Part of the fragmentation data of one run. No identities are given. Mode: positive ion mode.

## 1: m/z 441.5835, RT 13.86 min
strong (>30%): 135.081 175.099 187.204 216.228 233.180 235.133 287.295 303.209 405.301 423.243

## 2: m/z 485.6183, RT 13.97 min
strong (>30%): 229.016 255.100 425.435 439.266 440.407 441.224 443.217 467.291 468.379 469.157

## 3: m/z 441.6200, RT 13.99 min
strong (>30%): 215.144 423.319
medium (5-30%): 189.115 201.151 233.122 271.224 287.092 405.289 422.226 425.321

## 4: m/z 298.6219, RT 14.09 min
strong (>30%): 210.929 213.095 261.202 279.242 280.296 281.237
medium (5-30%): 177.119 186.178 212.803 271.272

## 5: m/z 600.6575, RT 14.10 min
strong (>30%): 386.150 388.141
medium (5-30%): 358.168 359.203 360.164 387.183 389.205
weak (<5%): 370.113 581.310 583.278

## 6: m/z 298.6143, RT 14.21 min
strong (>30%): 180.991 184.865 279.197 279.898
medium (5-30%): 123.053 163.116 167.006 242.991 251.148 267.084

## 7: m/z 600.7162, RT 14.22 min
strong (>30%): 386.173 388.179
medium (5-30%): 319.220 358.191 359.221 360.189 387.181 389.162 404.175 581.321

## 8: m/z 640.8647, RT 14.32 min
strong (>30%): 283.255 426.129
medium (5-30%): 284.246 386.162 408.208 427.109 573.362 621.341 622.312 623.277

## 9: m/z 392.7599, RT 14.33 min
strong (>30%): 148.986 166.979 279.074
medium (5-30%): 112.898 113.149 149.986 260.199 268.135 281.152 347.169

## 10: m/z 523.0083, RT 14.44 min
strong (>30%): 270.337 298.354
medium (5-30%): 296.314 299.294
weak (<5%): 177.054 293.085 477.351 480.117 494.178 506.459

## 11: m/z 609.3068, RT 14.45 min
strong (>30%): 535.379 536.341
medium (5-30%): 283.291 311.274 355.024 537.353 571.266 573.399 589.332 591.312

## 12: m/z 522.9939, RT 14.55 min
strong (>30%): 270.272 291.191 298.354
medium (5-30%): 243.136 292.209 395.159 423.263 465.336 479.271 505.385

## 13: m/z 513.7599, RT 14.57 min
strong (>30%): 327.164 467.227 479.328 494.333 495.334
medium (5-30%): 256.304 477.402 495.089 496.319 497.309

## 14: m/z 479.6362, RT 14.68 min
strong (>30%): 197.118
medium (5-30%): 198.132 239.086 265.133 460.126 460.421 461.254 462.315 463.105 463.458

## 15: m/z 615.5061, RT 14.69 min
strong (>30%): 557.420 596.437 613.423
medium (5-30%): 338.246 357.011 358.067 558.430 595.420 597.438 598.405

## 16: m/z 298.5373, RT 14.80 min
strong (>30%): 194.210 226.178 253.147 275.771
medium (5-30%): 111.073 268.204

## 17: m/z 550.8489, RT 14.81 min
strong (>30%): 298.327
medium (5-30%): 299.301 505.454 506.337 531.335 533.323 535.326
weak (<5%): 532.383 534.349 534.911

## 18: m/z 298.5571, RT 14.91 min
strong (>30%): 171.054 227.147 236.147 254.303 268.272 280.021
medium (5-30%): 127.116 133.112 186.147 252.865

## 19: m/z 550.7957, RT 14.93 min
strong (>30%): 298.351
medium (5-30%): 295.157 299.352 465.204 505.328 506.406 531.307 532.403 533.309 534.386

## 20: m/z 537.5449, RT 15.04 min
strong (>30%): 255.109
medium (5-30%): 197.065 213.132 253.102 256.117 491.321 492.290 497.203
weak (<5%): 410.241 519.228

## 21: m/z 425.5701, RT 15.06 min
strong (>30%): 407.258 408.269
medium (5-30%): 213.086 357.121 361.315 365.232 378.242 379.132 406.475 409.238

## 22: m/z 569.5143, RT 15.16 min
strong (>30%): 255.118 313.163
medium (5-30%): 271.120 314.150
weak (<5%): 213.051 256.106 272.082 495.277 542.351 553.256

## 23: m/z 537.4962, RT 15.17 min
strong (>30%): 255.105 491.293
medium (5-30%): 197.047 273.040 425.065 437.105 471.444 493.361 505.302 518.229

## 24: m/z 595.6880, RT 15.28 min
strong (>30%): 255.113 313.164
medium (5-30%): 271.090 314.195
weak (<5%): 256.131 272.179 315.150 469.116 523.270 577.345

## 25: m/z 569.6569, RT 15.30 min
strong (>30%): 313.160 535.349
medium (5-30%): 255.153 271.142 323.312 371.166 513.169 542.395 551.376 553.330

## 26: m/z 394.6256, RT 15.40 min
strong (>30%): 134.109 323.226
medium (5-30%): 135.092 282.222 322.236 324.191
weak (<5%): 117.112 252.185 281.294 308.191

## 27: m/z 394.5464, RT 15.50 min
strong (>30%): 134.098 268.143 269.151
medium (5-30%): 199.128 211.114 267.138 322.268 323.226 335.265 375.238

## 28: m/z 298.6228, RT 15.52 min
strong (>30%): 109.082 111.053 185.085 185.974 236.084 245.209 270.334 280.178 281.054
medium (5-30%): 195.240

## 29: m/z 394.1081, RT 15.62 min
strong (>30%): 134.101 268.162 269.163 322.228 323.250
medium (5-30%): 135.129 211.135 267.134 335.249 336.183

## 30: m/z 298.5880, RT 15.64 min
strong (>30%): 111.084 130.053 167.115 233.101 245.211
medium (5-30%): 140.960 203.209 227.110 243.205 251.178

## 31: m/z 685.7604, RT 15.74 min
strong (>30%): 329.051 371.240 429.235 611.378 683.395
medium (5-30%): 430.165 430.374 598.156 612.411 613.460

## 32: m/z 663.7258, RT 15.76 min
strong (>30%): 551.251 552.242 607.305
medium (5-30%): 495.257 496.231 543.337 608.292
weak (<5%): 497.219 549.308 553.316

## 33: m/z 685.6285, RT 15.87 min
strong (>30%): 429.281
medium (5-30%): 329.105 371.202 372.193 387.215 388.162 430.252 611.383 683.368
weak (<5%): 665.456

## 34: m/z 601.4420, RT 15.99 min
strong (>30%): 349.167 599.400
medium (5-30%): 350.194 459.327 531.333 545.396
weak (<5%): 372.231 513.055 534.397 541.488

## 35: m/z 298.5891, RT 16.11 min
strong (>30%): 197.053 243.085 253.272 268.184 270.292 279.084
medium (5-30%): 193.111 238.990 249.211
weak (<5%): 242.018

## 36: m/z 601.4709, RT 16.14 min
strong (>30%): 349.156 599.435
medium (5-30%): 353.279 369.269 415.225 433.245 563.373 581.428 582.389 583.330

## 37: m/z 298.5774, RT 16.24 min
strong (>30%): 268.178 279.053
medium (5-30%): 186.053 206.771 250.990 253.022 254.116 254.864 268.990 272.303

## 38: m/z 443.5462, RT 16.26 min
strong (>30%): 175.014 261.091 275.064 311.198 325.262 385.273 399.218 409.271 425.231 426.172

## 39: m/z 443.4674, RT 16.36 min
strong (>30%): 261.124 301.073 311.242 318.151 385.219 387.259 399.268
medium (5-30%): 357.107 397.092 424.247

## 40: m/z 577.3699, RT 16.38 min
strong (>30%): 295.138 535.371 575.343
medium (5-30%): 237.119 253.090 405.188 536.380 559.282 560.345
weak (<5%): 393.239

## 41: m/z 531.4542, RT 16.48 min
strong (>30%): 350.195 474.234 483.570 485.273 486.440 487.214 512.311 514.312 529.354 529.572

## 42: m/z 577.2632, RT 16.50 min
strong (>30%): 575.332
medium (5-30%): 295.163 405.171 535.378
weak (<5%): 253.133 393.124 435.300 517.400 536.292 559.370

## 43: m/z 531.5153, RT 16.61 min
strong (>30%): 349.168 473.383 485.293 487.312 511.333 513.380 515.297 529.342
medium (5-30%): 319.279 347.158

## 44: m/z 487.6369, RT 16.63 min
strong (>30%): 163.205 264.120 305.136 429.273 441.283 468.321 470.494 471.274 485.343
medium (5-30%): 439.388

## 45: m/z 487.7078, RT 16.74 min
strong (>30%): 305.096 315.177 429.269 469.330 470.394 471.387
medium (5-30%): 264.200 415.207 441.221 442.232

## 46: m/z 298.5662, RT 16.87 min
strong (>30%): 185.928 240.272 255.053 268.186
medium (5-30%): 238.252 253.052 279.929

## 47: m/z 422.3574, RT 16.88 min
strong (>30%): 336.228
medium (5-30%): 134.112 148.053 195.070 321.064 322.255 337.252 338.295 350.258 377.241

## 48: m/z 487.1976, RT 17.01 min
strong (>30%): 264.057 305.095 327.213 429.366 441.107 469.339 471.241 485.407
medium (5-30%): 440.421 441.496

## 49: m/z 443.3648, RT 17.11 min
strong (>30%): 261.144 311.307 385.241 397.252 423.318 424.029 424.389 425.289 427.184 441.281

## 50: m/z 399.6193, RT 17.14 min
strong (>30%): 147.078 198.980 296.323 299.088 311.274 341.152
medium (5-30%): 216.981 354.157 380.256 381.297

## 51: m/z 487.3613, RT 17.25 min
strong (>30%): 217.039 305.121 429.205 441.259 443.233 469.307 470.328 471.207 471.382 485.305

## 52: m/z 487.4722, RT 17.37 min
strong (>30%): 264.095 305.070 315.140 367.268 429.311 441.061 443.239 444.201 469.292 471.088

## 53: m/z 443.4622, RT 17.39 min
strong (>30%): 261.052 323.284 325.193 385.204 397.211 398.872 399.225 425.332 427.293 441.364

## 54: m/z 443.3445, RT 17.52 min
strong (>30%): 226.946 261.077 306.867 311.275 314.223 385.297 397.237 399.224 427.190 441.341

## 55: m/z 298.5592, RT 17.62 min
strong (>30%): 192.147 225.866 241.147 255.241 274.991 278.115
medium (5-30%): 199.989

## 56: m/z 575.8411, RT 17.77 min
strong (>30%): 195.103 235.074 265.223 291.154 447.252 455.325 529.372 530.297 557.132 573.353

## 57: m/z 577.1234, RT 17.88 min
strong (>30%): 575.331
medium (5-30%): 235.147 265.207 339.271 412.710 531.481 557.248 558.262 559.408 566.721

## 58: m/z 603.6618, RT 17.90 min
strong (>30%): 265.170 341.288 447.359 529.390 545.361 563.305 577.436 581.686 584.219 587.401

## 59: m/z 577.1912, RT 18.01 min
strong (>30%): 575.315
medium (5-30%): 265.177 311.131 313.120 455.315 517.220 531.187 557.247 559.321 560.316

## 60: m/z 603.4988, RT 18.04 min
strong (>30%): 245.194 247.120 265.219 341.301 390.274 529.526 556.429 557.279 585.204 585.432

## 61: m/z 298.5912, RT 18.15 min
strong (>30%): 158.147 161.156 187.022 254.138 263.331 273.867 275.180 279.184 280.101 294.689

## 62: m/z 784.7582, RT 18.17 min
strong (>30%): 723.417 736.200 740.774 741.429 743.361 744.298 764.396 764.728 765.579 766.317

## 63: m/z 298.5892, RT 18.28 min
strong (>30%): 158.865 179.942 183.022 197.815 199.914 219.115 264.147 273.759 275.790 280.168

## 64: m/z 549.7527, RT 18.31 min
strong (>30%): 343.280 491.186 525.173 527.725 529.117 529.521 530.061 531.117 533.012 538.583

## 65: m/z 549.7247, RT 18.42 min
strong (>30%): 489.031 491.067 508.139 520.533 525.589 526.975 528.853 530.271 533.162 540.459

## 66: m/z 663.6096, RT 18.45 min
strong (>30%): 543.363 544.346 551.275 607.294
medium (5-30%): 495.260 496.232 545.421 549.256 552.260 608.309

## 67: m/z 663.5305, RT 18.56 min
strong (>30%): 543.338 551.241 607.345
medium (5-30%): 495.227 496.219 544.372 549.155 552.265 608.357 648.286

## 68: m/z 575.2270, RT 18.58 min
strong (>30%): 455.304 495.345 527.671
medium (5-30%): 456.235 513.691 528.195 532.921 533.339 535.450 536.722

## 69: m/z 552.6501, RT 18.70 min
strong (>30%): 361.861
medium (5-30%): 447.116 455.277 489.807 490.368 491.366 492.389 494.652 523.539 531.628

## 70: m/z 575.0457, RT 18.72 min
strong (>30%): 455.315 513.656 527.660
medium (5-30%): 456.258 514.665 516.046 528.600 529.551 533.777 535.338

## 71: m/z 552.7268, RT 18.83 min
strong (>30%): 361.860
medium (5-30%): 455.381 491.855 492.045 492.525 492.830 495.864 496.189 506.857 514.366

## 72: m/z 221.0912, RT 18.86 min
strong (>30%): 111.032 122.090 133.147 135.100 174.084 176.836 197.897 199.025 201.141 205.897

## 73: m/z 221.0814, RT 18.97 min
strong (>30%): 111.014 121.115 122.086 133.178 177.169 179.016 190.951 196.004 198.119 200.895

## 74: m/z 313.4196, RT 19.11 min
strong (>30%): 109.115 125.124 137.136 151.057 159.084 185.084 190.084 256.008 257.261 295.365

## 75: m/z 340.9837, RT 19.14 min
strong (>30%): 248.315 249.097 255.960 265.151 267.147 316.830 322.119 323.304
medium (5-30%): 189.023 309.365

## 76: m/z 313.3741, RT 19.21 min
strong (>30%): 109.126 125.084 137.159 165.155 244.178 257.258 293.084 294.366 295.334 300.772

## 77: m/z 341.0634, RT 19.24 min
strong (>30%): 167.084 187.114 220.933 265.056 304.303 313.209 321.241 324.116 325.304 331.772

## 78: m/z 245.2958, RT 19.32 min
strong (>30%): 108.022 120.085 149.084 172.915 175.121 183.178 203.892 204.865 222.842 228.928

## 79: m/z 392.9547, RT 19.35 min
strong (>30%): 149.004 167.057 177.147 203.116 266.991 268.063 359.241
medium (5-30%): 355.148 375.366 387.057

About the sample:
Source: Fungi
Acquired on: amaZon X
Preparation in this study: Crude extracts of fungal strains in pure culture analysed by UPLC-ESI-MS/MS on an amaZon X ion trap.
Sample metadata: setting: root endosphere isolate; method: UPLC-ESI-MS/MS, amaZon X; material: crude extract of pure fungal culture
Data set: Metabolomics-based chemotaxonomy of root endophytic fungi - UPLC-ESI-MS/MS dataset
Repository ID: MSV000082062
